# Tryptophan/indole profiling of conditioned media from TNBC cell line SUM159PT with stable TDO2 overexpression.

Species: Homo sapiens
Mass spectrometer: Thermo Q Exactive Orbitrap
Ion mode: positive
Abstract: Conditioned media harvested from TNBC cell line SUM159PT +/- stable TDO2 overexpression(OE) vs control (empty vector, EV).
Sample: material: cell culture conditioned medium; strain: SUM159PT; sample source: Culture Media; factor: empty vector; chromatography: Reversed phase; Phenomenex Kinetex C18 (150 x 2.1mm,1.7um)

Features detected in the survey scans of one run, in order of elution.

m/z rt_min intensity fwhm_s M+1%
190.957 3.72 7.2e3 2 22
89.506 3.73 5.1e5 1 -
81.520 3.73 4.2e5 1 -
209.946 3.73 6.4e4 1 -
68.993 3.74 3.1e5 2 -
334.911 3.74 2.1e5 2 -
296.965 3.74 1.3e5 4 -
173.067 3.74 1.2e5 2 -
314.943 3.74 1.0e5 2 -
357.876 3.74 7.6e4 1 -
343.924 3.74 6.0e4 1 -
331.913 3.74 3.0e5 3 -
103.050 3.74 7.1e4 1 -
114.558 3.75 5.4e5 3 -
134.530 3.75 4.3e5 5 -
138.541 3.75 1.2e5 1 -
113.518 3.75 3.3e5 6 -
96.960 3.75 3.2e5 1 -
162.993 3.75 1.2e5 3 -
315.929 3.75 9.5e4 2 -
174.957 3.76 4.6e5 12 -
204.020 3.76 4.5e5 3 -
760.584 3.76 4.0e5 3 52
219.032 3.76 3.6e5 3 -
100.956 3.76 3.3e5 3 -
82.022 3.76 2.1e5 4 -
164.990 3.76 2.1e5 3 -
786.599 3.76 2.1e5 3 70
322.883 3.76 2.0e5 4 -
145.954 3.76 1.6e5 4 -
178.006 3.76 1.6e5 2 -
223.014 3.76 1.5e5 3 -
216.981 3.76 1.4e5 9 -
341.923 3.76 1.3e5 6 -
185.023 3.76 1.2e5 4 -
187.981 3.76 1.2e5 3 -
154.485 3.76 9.6e4 2 -
195.020 3.77 5.4e5 3 -
91.006 3.77 5.1e5 2 -
336.909 3.77 4.7e5 3 -
217.979 3.77 4.6e5 11 -
142.991 3.77 4.5e5 3 -
222.016 3.77 4.4e5 5 -
103.507 3.77 4.3e5 4 -
327.918 3.77 4.3e5 3 -
153.011 3.77 4.2e5 3 -
162.984 3.77 3.8e5 3 -
72.937 3.77 3.5e5 1 -
173.982 3.77 3.5e5 3 -
129.959 3.77 3.4e5 3 -
215.008 3.77 3.2e5 3 -
125.972 3.77 3.0e5 3 -
191.014 3.77 3.0e5 4 -
332.910 3.77 3.0e5 4 -
95.502 3.77 2.9e5 5 -
271.916 3.77 2.9e5 3 -
176.952 3.77 2.7e5 12 -
227.009 3.77 2.5e5 3 -
432.763 3.77 2.4e5 2 -
338.906 3.77 2.3e5 3 -
182.012 3.77 2.1e5 3 -
217.007 3.77 2.1e5 3 -
113.959 3.77 1.8e5 2 -
212.985 3.77 1.8e5 3 -
246.861 3.77 1.8e5 2 -
286.891 3.77 1.7e5 3 -
95.973 3.77 1.7e5 3 -
124.543 3.77 1.6e5 3 -
432.221 3.77 1.4e5 3 -
326.936 3.77 1.4e5 3 -
92.006 3.77 1.3e5 5 -
197.013 3.77 1.2e5 7 -
124.964 3.77 1.2e5 3 -
108.524 3.77 1.1e5 1 -
211.004 3.77 1.1e5 6 -
220.040 3.77 1.0e5 5 -
117.959 3.77 5.7e5 11 -
199.015 3.77 5.6e5 7 -
112.966 3.77 5.4e5 3 -
168.998 3.77 4.8e5 10 -
188.978 3.77 4.7e5 4 -
160.983 3.77 4.7e5 10 -
133.993 3.77 4.7e5 6 -
94.502 3.77 4.6e5 3 -
145.980 3.77 4.5e5 3 -
96.961 3.77 4.4e5 6 -
69.994 3.77 3.9e5 4 -
174.999 3.77 3.8e5 4 -
73.532 3.77 3.7e5 3 -
102.532 3.77 3.4e5 5 -
313.928 3.77 3.3e5 3 -
104.507 3.77 3.0e5 3 -
143.959 3.77 3.0e5 4 -
150.988 3.77 3.0e5 3 -
112.516 3.77 2.9e5 3 -
118.028 3.77 2.8e5 4 -
201.991 3.77 2.7e5 3 -
175.980 3.77 2.6e5 3 -
114.519 3.77 2.6e5 5 -
184.017 3.77 2.5e5 4 -
